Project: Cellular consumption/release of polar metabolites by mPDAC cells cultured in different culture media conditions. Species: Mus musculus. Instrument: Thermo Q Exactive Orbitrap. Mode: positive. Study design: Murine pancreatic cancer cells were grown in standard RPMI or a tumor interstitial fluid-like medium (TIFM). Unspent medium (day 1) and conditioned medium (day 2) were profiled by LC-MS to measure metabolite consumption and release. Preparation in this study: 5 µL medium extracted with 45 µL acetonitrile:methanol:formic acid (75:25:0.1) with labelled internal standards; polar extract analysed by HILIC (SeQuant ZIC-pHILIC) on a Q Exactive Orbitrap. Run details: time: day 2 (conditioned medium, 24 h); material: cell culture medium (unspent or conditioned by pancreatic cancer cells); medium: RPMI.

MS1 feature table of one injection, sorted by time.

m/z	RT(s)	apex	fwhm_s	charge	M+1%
313.984	544	6.8e4	10	-	-
499.057	545	5.4e4	12	-	-
874.075	546	9.8e4	10	1	81
552.061	546	8.9e4	11	-	-
709.073	548	5.9e5	14	1	10
707.076	548	1.5e5	13	-	-
353.233	548	1.2e5	14	-	-
340.048	548	1.1e5	12	-	-
226.069	548	7.2e4	11	-	-
497.060	548	6.4e4	10	-	-
446.054	548	6.0e4	10	-	-
871.079	548	5.2e4	10	-	-
79.229	548	5.2e4	8	-	-
605.063	548	5.1e4	12	-	-
177.044	548	5.0e4	8	-	-
501.054	548	4.9e4	10	-	-
607.060	548	4.7e4	11	-	-
79.007	548	4.6e4	10	-	-
79.451	548	4.5e4	10	-	-
338.051	549	1.2e5	13	-	-
873.076	549	9.9e4	7	-	-
721.056	549	8.8e4	13	-	-
872.076	549	7.1e4	11	-	-
198.011	549	6.0e4	18	-	-
336.054	549	5.6e4	12	-	-
179.041	549	5.3e4	10	-	-
285.048	549	4.8e4	10	-	-
551.064	549	4.4e4	10	-	-
554.057	550	6.6e4	11	1	36
553.060	550	5.7e4	10	-	-
444.057	550	4.8e4	10	-	-
718.023	552	2.5e5	17	-	-
714.029	552	1.1e5	17	-	-
343.006	552	4.4e4	14	-	-
135.067	554	1.3e5	13	-	-
148.111	554	8.3e4	6	-	-
227.125	555	5.3e5	9	-	-
247.141	555	4.9e5	18	-	-
212.114	555	3.4e5	7	-	-
283.123	555	3.1e5	23	-	-
236.105	555	2.0e5	8	-	-
212.087	555	1.9e5	14	-	-
271.142	555	1.7e5	8	-	-
204.057	555	1.6e5	8	-	-
380.049	555	1.4e5	12	-	-
166.054	555	1.4e5	8	-	-
308.092	555	1.3e5	12	-	-
139.087	555	1.2e5	8	-	-
226.108	555	1.1e5	8	-	-
422.104	555	1.0e5	5	-	-
336.327	555	9.8e4	11	-	-
265.112	555	9.4e4	19	-	-
212.081	555	9.0e4	12	-	-
257.170	555	8.3e4	11	-	-
348.171	555	7.4e4	6	-	-
90.074	555	7.3e4	7	-	-
482.406	555	6.4e4	55	-	-
147.115	556	6.4e5	18	-	-
136.079	556	4.6e5	8	-	-
301.075	556	3.4e5	37	-	-
254.116	556	3.1e5	8	-	-
285.169	556	2.6e5	8	-	-
300.120	556	2.4e5	8	-	-
245.083	556	1.3e5	7	-	-
159.530	556	1.2e5	7	-	-
262.145	556	1.2e5	7	-	-
238.119	556	1.1e5	11	-	-
178.109	556	1.0e5	6	-	-
347.213	556	9.9e4	7	-	-
647.460	556	8.2e4	5	-	-
216.124	556	8.1e4	5	-	-
299.115	556	7.3e4	6	-	-
250.100	556	6.6e4	8	-	-
123.056	556	6.3e4	7	-	-
278.124	557	5.1e5	17	1	22
149.115	557	1.8e5	15	-	-
310.171	557	1.4e5	9	-	-
123.041	557	9.5e4	7	-	-
171.077	557	9.3e4	29	-	-
340.349	557	9.1e4	7	-	-
383.218	557	6.7e4	9	-	-
680.481	557	6.7e4	9	-	-
490.122	557	6.4e4	7	-	-
234.096	557	5.7e4	5	-	-
264.054	558	5.9e5	21	-	-
162.076	558	2.1e5	8	-	-
164.030	558	1.8e5	8	-	-
310.311	558	1.5e5	18	-	-
120.052	558	1.0e5	8	-	-
85.058	558	8.9e4	12	-	-
198.113	558	8.3e4	9	-	-
84.064	558	7.5e4	9	-	-
250.052	558	6.4e4	6	-	-
488.180	559	1.9e5	9	-	-
164.067	559	1.6e5	9	-	-
662.505	559	1.5e5	6	-	-
295.114	559	1.3e5	8	-	-
301.951	559	9.0e4	7	-	-
212.085	561	2.5e5	11	-	-
169.134	561	2.5e5	67	-	-
